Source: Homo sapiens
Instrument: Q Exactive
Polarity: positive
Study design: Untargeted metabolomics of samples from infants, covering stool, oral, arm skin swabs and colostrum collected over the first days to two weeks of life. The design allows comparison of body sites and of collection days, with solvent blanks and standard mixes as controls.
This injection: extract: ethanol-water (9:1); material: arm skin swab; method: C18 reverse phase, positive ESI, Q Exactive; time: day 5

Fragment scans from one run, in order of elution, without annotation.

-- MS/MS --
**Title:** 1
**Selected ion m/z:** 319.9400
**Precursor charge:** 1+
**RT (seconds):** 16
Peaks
73.0284(0.02)
85.0286(0.03)
90.9767(0.03)
97.0282(0.02)
120.9874(0.03)
122.9244(0.02)
140.0683(0.10)
140.9593(1.00)
155.0192(0.02)
198.9863(0.03)
203.0533(0.13)
230.0566(0.02)
289.0527(0.11)
303.0692(0.05)

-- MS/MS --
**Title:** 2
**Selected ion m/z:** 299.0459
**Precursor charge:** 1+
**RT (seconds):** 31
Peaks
87.0440(0.03)
89.0599(0.04)
161.0186(1.00)
162.0216(0.05)
166.0725(0.04)
173.0123(0.15)
191.0209(0.10)
201.0093(0.03)
259.0852(0.03)
299.0456(0.03)

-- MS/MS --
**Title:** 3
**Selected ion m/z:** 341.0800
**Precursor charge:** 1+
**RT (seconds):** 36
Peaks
51.0330(0.05)
71.0176(0.04)
87.0441(0.09)
104.0163(0.05)
106.9826(0.04)
114.9671(0.06)
140.0680(0.13)
185.0408(0.05)
201.0444(0.07)
341.0839(1.00)

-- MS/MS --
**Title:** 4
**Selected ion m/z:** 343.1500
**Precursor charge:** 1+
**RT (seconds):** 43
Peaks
89.0598(0.02)
105.0335(0.63)
106.0369(0.05)
157.0838(0.06)
163.0754(1.00)
164.0789(0.10)
181.0501(0.05)
215.0597(0.02)

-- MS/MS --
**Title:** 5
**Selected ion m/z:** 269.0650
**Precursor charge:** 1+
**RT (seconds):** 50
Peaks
81.0701(0.03)
87.0442(0.15)
95.0856(0.03)
125.0599(0.04)
137.0600(0.03)
150.0309(0.03)
167.0698(0.08)
169.0497(0.07)
175.0967(0.32)
191.0339(1.00)
192.0369(0.13)
193.1064(0.03)
229.0009(0.02)
269.0637(0.09)

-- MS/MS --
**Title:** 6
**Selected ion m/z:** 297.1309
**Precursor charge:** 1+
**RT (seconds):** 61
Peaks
87.0440(0.07)
170.0575(0.42)
205.9879(0.02)
223.9995(0.05)
232.9286(0.03)
239.0229(0.15)
253.0017(0.03)
257.0333(0.23)
267.0164(0.07)
269.0326(0.07)
275.0446(0.05)
285.0287(0.10)
287.0440(0.06)
297.1299(1.00)

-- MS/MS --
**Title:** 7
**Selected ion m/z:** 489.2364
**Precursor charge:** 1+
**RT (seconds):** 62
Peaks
140.0684(0.09)
169.0165(0.03)
187.0281(0.27)
199.0635(0.08)
205.0385(0.19)
217.0750(0.03)
311.1157(0.37)
312.1198(0.06)
329.1268(1.00)
330.1296(0.14)

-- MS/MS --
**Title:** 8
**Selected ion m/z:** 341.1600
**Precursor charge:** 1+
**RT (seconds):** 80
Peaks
52.0499(0.02)
65.8931(0.02)
82.0792(0.02)
87.0441(0.03)
102.0817(0.02)
140.0679(0.17)
245.8710(0.03)
249.1065(0.03)
299.3448(0.02)
312.9920(0.04)
323.1455(0.06)
341.1573(1.00)

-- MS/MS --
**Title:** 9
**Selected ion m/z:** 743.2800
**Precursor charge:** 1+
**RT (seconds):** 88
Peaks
123.0439(0.03)
139.0388(0.20)
221.0790(0.07)
291.0860(0.12)
383.1315(1.00)
384.1349(0.18)
479.0822(0.02)
527.7291(0.02)

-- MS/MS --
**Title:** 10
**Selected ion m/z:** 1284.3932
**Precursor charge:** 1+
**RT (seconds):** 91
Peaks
123.0440(0.27)
139.0389(0.48)
165.0544(0.12)
289.0711(0.05)
291.0858(1.00)
292.0891(0.11)
423.1279(0.06)

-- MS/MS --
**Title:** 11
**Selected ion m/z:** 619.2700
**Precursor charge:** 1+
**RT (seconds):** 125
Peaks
139.0389(0.09)
149.0597(0.12)
151.0391(0.25)
167.0706(0.12)
177.0551(0.12)
181.0853(0.12)
193.0859(0.54)
209.0811(0.53)
211.0966(1.00)
212.1002(0.16)
311.1466(0.21)
349.1100(0.14)
457.1488(0.12)
619.2689(0.10)

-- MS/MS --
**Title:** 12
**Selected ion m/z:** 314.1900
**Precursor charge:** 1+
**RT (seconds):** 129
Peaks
69.0338(0.04)
81.0337(0.04)
99.0441(0.05)
105.0335(0.14)
109.0648(0.04)
125.0597(0.08)
127.1117(0.04)
133.0648(0.08)
149.0598(1.00)
151.0390(0.44)
152.0424(0.06)
184.0059(0.04)
207.1544(0.04)
209.1172(0.13)

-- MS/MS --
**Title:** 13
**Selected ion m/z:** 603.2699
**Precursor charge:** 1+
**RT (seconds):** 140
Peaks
89.0598(0.03)
137.0597(0.04)
227.0590(0.17)
245.0695(0.93)
246.0735(0.07)
263.0800(0.43)
264.0831(0.04)
307.1516(0.04)
319.1510(0.02)
415.1640(1.00)
416.1677(0.19)

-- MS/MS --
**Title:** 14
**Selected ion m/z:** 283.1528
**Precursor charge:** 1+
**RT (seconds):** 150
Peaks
95.0855(0.19)
99.0441(0.81)
101.0598(0.40)
109.0649(0.18)
137.0960(0.27)
145.1012(0.19)
163.1118(0.29)
205.1223(0.50)
223.1330(0.85)
231.1380(0.23)
247.1327(0.63)
265.1432(1.00)
266.1466(0.19)
283.1516(0.72)

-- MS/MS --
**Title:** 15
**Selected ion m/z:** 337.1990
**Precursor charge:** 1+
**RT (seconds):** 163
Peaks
81.0702(0.03)
93.0699(0.03)
95.0494(0.03)
95.0855(0.03)
99.0443(0.04)
107.0856(0.04)
109.0649(0.04)
123.0804(0.04)
125.0962(0.04)
143.1068(0.03)
149.0596(0.02)
149.0962(0.02)
319.1893(0.02)
337.1982(1.00)

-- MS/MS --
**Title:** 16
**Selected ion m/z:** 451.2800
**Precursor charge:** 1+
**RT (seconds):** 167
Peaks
95.0493(0.06)
99.0442(0.08)
105.0335(0.11)
107.0857(0.09)
109.0648(0.08)
123.0805(0.06)
125.0961(0.15)
137.0599(0.07)
189.1122(0.07)
227.1280(0.07)
245.1383(0.08)
335.1829(0.11)
393.2281(0.09)
451.2735(1.00)

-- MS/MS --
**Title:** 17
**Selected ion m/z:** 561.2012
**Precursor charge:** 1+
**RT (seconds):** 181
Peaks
160.9902(0.03)
179.0015(0.13)
197.0121(0.52)
198.0155(0.03)
215.0227(0.16)
237.0435(0.04)
277.0740(0.06)
295.0847(0.47)
296.0880(0.07)
313.0953(0.08)
323.0800(1.00)
324.0835(0.15)
341.0911(0.09)
515.1956(0.04)

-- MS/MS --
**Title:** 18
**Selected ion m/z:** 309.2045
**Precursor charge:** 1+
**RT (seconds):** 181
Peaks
57.0340(0.30)
93.0700(0.25)
99.0441(0.47)
99.0805(0.30)
109.0649(0.25)
109.1013(0.31)
123.0804(0.38)
125.0961(0.28)
127.1118(0.41)
205.1223(0.53)
223.1331(0.43)
273.1845(0.26)
291.1942(0.52)
309.2026(1.00)

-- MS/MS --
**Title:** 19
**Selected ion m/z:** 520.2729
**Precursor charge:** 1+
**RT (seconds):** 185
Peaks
59.0496(0.55)
83.0493(0.76)
95.0492(0.67)
95.0856(0.65)
107.0855(0.85)
109.0649(0.66)
109.1011(0.58)
117.0698(0.95)
123.0802(0.59)
125.0962(1.00)
133.1014(0.76)
175.1117(0.98)
227.1277(0.71)
492.4034(0.99)

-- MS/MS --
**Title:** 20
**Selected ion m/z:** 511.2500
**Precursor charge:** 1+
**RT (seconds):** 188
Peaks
59.0496(0.18)
93.0700(0.14)
95.0857(0.13)
99.0441(0.23)
107.0856(0.17)
109.0648(0.15)
123.0805(0.16)
125.0962(0.26)
137.0598(0.22)
143.1064(0.14)
165.0909(0.15)
183.1022(0.14)
267.1214(0.19)
511.2474(1.00)

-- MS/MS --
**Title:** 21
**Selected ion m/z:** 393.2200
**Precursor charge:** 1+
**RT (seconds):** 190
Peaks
93.0699(0.24)
95.0856(0.31)
99.0440(0.41)
99.0804(0.23)
107.0856(0.33)
109.0650(0.26)
109.1012(0.25)
123.0804(0.31)
125.0962(0.44)
127.1115(0.25)
149.0235(0.36)
155.1067(0.24)
233.1151(0.50)
393.2245(1.00)

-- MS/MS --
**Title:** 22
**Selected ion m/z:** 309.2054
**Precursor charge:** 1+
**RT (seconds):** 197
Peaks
71.0495(0.29)
81.0701(0.17)
93.0700(0.19)
95.0856(0.22)
99.0441(1.00)
99.0805(0.19)
107.0856(0.21)
109.0648(0.17)
123.0805(0.28)
149.0599(0.31)
193.1223(0.47)
273.1844(0.18)
291.1949(0.40)
309.2032(0.64)

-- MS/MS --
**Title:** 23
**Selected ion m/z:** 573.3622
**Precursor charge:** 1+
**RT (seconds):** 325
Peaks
57.0704(0.03)
95.0490(0.03)
139.0391(0.04)
165.0183(0.13)
167.0340(0.07)
183.0288(0.15)
211.0239(0.13)
239.0187(0.06)
257.0291(1.00)
258.0327(0.10)
313.0907(0.06)
447.3469(0.03)

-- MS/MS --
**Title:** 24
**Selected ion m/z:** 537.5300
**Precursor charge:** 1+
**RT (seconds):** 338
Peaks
57.0704(0.03)
71.0857(0.02)
143.1064(0.03)
281.2946(0.31)
282.2780(1.00)
283.2821(0.19)
299.3048(0.25)
300.3087(0.04)
497.2773(0.05)
537.5332(0.05)

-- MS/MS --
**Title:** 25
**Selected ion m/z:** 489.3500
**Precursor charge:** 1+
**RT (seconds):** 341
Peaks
95.0854(0.04)
123.0801(0.04)
152.8547(0.04)
165.1136(0.04)
168.9743(0.04)
197.1532(0.04)
219.1389(0.04)
233.1146(1.00)
234.1174(0.08)
317.1712(0.03)
361.1929(0.17)
439.5201(0.05)
473.3153(0.06)
489.3524(0.19)

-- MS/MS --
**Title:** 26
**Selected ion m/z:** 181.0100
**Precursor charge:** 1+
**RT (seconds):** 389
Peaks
57.9353(0.03)
98.9613(0.10)
114.9564(0.02)
116.9719(1.00)
117.9809(0.04)
125.9723(0.05)
138.1026(0.05)
139.0978(0.04)
139.9879(0.89)
140.0818(0.06)
140.9959(0.18)
141.0660(0.04)
148.9619(0.03)
164.0819(0.08)

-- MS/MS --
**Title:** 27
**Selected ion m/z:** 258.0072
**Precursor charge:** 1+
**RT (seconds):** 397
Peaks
80.9480(0.06)
87.9771(1.00)
90.9766(0.09)
104.0083(0.65)
105.0037(0.10)
147.0139(0.17)
148.0095(0.05)
155.9644(0.02)
190.0202(0.22)

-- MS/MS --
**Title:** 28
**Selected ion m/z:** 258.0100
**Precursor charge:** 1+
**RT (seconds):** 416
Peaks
80.9480(0.15)
87.9770(1.00)
90.9767(0.09)
104.0082(0.77)
105.0034(0.13)
120.9875(0.03)
147.0142(0.17)
148.0093(0.05)
155.9644(0.04)
190.0199(0.26)

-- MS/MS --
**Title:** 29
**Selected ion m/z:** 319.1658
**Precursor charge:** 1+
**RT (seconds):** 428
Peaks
64.9777(0.03)
80.9481(0.05)
82.9451(0.24)
83.8813(0.02)
90.9765(0.10)
112.0703(0.02)
114.8675(0.02)
138.8343(0.02)
184.8888(0.18)
319.1661(1.00)

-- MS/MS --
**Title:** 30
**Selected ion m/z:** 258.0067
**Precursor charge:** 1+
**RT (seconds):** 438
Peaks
80.9480(0.09)
87.9770(1.00)
90.9766(0.08)
104.0083(0.68)
105.0036(0.10)
120.9872(0.04)
147.0140(0.16)
148.0091(0.04)
155.9642(0.03)
190.0200(0.20)

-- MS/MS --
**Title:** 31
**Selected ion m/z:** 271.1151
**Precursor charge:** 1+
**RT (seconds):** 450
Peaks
90.9765(0.07)
124.0867(0.08)
133.9820(0.02)
135.0028(0.38)
148.0871(0.07)
149.0710(0.07)
162.9979(0.24)
184.8888(0.06)
189.1124(0.02)
230.0891(0.02)
230.1403(0.81)
231.1244(0.38)
254.2458(0.03)
271.1147(1.00)

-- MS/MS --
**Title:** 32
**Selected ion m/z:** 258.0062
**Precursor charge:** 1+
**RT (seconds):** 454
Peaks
80.9480(0.05)
87.9771(1.00)
90.9767(0.06)
104.0083(0.67)
105.0035(0.11)
120.9872(0.04)
147.0142(0.15)
148.0092(0.06)
155.9644(0.03)
190.0199(0.23)

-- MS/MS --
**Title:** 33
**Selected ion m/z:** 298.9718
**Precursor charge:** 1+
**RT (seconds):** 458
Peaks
87.0441(0.04)
87.9770(0.15)
89.0599(0.08)
90.9766(0.34)
104.0081(0.09)
133.0861(0.04)
135.0023(0.02)
147.0143(0.03)
162.9978(1.00)
164.0011(0.05)
184.8889(0.18)
190.0196(0.06)
230.9849(0.08)
283.1736(0.04)

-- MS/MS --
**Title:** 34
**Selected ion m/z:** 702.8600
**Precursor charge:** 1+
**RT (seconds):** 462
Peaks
90.9766(0.52)
158.9642(0.59)
226.9516(1.00)
227.9550(0.04)
294.9381(0.04)
362.9265(0.14)
430.9135(0.03)

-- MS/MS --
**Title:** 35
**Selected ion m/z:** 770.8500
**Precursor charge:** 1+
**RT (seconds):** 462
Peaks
90.9766(0.48)
158.9641(0.55)
226.9516(1.00)
227.9549(0.03)
294.9378(0.03)
362.9264(0.16)
430.9136(0.05)

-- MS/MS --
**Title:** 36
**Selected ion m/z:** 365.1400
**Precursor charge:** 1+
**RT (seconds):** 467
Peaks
84.9597(0.03)
90.9765(0.06)
168.1640(0.01)
175.0744(0.01)
232.9287(0.07)
243.0958(0.02)
254.8654(0.05)
272.8770(0.29)
290.8837(0.06)
295.0829(0.01)
295.8917(0.01)
300.8710(0.18)
323.8918(0.02)
365.1360(1.00)

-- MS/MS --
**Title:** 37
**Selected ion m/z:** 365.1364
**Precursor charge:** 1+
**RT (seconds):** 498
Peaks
68.9277(0.04)
90.9767(0.12)
116.9229(0.05)
197.8607(0.05)
365.1362(1.00)
